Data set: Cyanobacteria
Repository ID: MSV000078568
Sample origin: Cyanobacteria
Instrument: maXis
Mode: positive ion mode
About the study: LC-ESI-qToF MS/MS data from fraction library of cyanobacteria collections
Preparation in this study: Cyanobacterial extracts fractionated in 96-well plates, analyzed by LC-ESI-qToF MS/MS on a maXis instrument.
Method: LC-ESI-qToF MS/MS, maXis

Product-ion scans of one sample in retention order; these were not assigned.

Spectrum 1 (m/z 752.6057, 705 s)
**main peaks, over 10%** 226.950 457.261 477.185 488.428 634.879 709.378 710.380 711.383 712.382 713.408 731.568 748.845 749.819 750.664
**other peaks, up to 10%** 125.131 172.993 227.950 243.939 294.929 404.912 440.237 500.380 502.407 523.245 527.382 566.894 695.377 730.970

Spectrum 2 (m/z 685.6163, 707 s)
**main peaks, over 10%** 129.089 158.964 173.150 175.119 185.132 200.959 226.947 227.953 232.898 252.879 265.962 292.277 367.275 430.914 430.960 479.889 498.908 528.987 614.346 616.488 618.950 620.406 682.450 682.641 683.430 683.554 683.610 683.716

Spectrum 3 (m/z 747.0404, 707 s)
**main peaks, over 10%** 116.007 226.952 235.132 294.938 354.110 406.112 479.523 494.576 540.892 542.939 672.600 684.590 701.607 708.149 709.383 710.379 711.383 713.427 743.754 744.828
**other peaks, up to 10%** 140.149 200.947 255.191 397.299 410.087 486.436 490.764 694.334

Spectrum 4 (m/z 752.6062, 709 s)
**main peaks, over 10%** 158.963 226.950 430.908 495.568 521.221 693.346 709.382 710.386 711.380 712.378 713.385 748.853 750.658
**other peaks, up to 10%** 242.922 336.100 354.220 362.927 383.065 447.907 466.499 621.221 661.549 684.425 685.438 725.453 749.558 750.200 750.508

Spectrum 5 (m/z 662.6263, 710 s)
**main peaks, over 10%** 156.092 226.953 252.867 255.179 258.192 273.184 294.937 301.179 311.294 362.927 388.853 417.976 430.915 437.251 457.837 460.942 510.415 524.830 562.367 592.505 592.820 593.497 615.438 621.034 626.473 634.875 659.973 660.471

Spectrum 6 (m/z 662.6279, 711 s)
**main peaks, over 10%** 136.883 158.963 159.969 190.060 221.135 226.952 227.951 240.882 252.876 289.241 293.708 294.941 326.957 349.182 349.941 362.925 379.923 430.913 456.836 457.836 468.525 492.022 502.889 507.802 524.833 621.465 659.576 660.478

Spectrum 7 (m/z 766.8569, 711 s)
**main peaks, over 10%** 158.964 226.950 227.948 294.936 362.926 430.913 498.899 500.392 566.884 634.871 702.873
**other peaks, up to 10%** 111.041 147.001 242.921 271.086 289.299 295.946 363.927 393.905 403.195 449.961 483.397 496.539 511.229 544.500 560.890 598.390 703.869

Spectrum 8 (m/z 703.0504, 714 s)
**main peaks, over 10%** 158.962 226.951 362.923 430.914 498.900 566.894 698.982
**other peaks, up to 10%** 135.010 144.077 147.117 154.953 180.134 227.957 259.918 309.107 338.114 430.987 431.925 560.650 564.908 601.548 617.540 634.893 636.399 699.480 700.607 701.403 701.526

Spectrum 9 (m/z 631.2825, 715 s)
**main peaks, over 10%** 158.963 160.022 226.952 294.939 345.193 362.927 430.915 459.345 493.125 498.904 566.894 598.906 628.512 629.469 629.534
**other peaks, up to 10%** 205.192 214.149 277.124 301.234 434.314 494.567 499.910 530.537 539.825 594.366 605.458 629.072 629.635

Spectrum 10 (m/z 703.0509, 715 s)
**main peaks, over 10%** 158.964 226.951 294.945 362.927 430.914 431.912 498.904 566.888 698.999
**other peaks, up to 10%** 164.922 206.122 227.958 267.097 273.071 362.968 363.930 432.929 494.556 508.622 567.891 631.383 634.874 639.408 698.551 699.413 699.489 699.629 701.402

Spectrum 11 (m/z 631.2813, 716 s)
**main peaks, over 10%** 137.130 158.962 226.951 294.946 362.928 430.915 431.911 436.356 498.899 506.188 563.541 628.443 629.360 629.468
**other peaks, up to 10%** 200.947 252.876 295.012 359.871 363.927 408.940 445.119 484.367 494.863 498.451 530.540 550.337 587.010 628.571

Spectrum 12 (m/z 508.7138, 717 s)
**main peaks, over 10%** 158.965 204.910 226.950 228.963 234.032 236.914 242.281 256.262 256.298 257.269 258.271 282.278 284.297 306.913 330.336 360.890 371.161 382.231 406.349 417.271 438.182 439.152 440.156 453.790 503.327 504.122 506.558 507.213
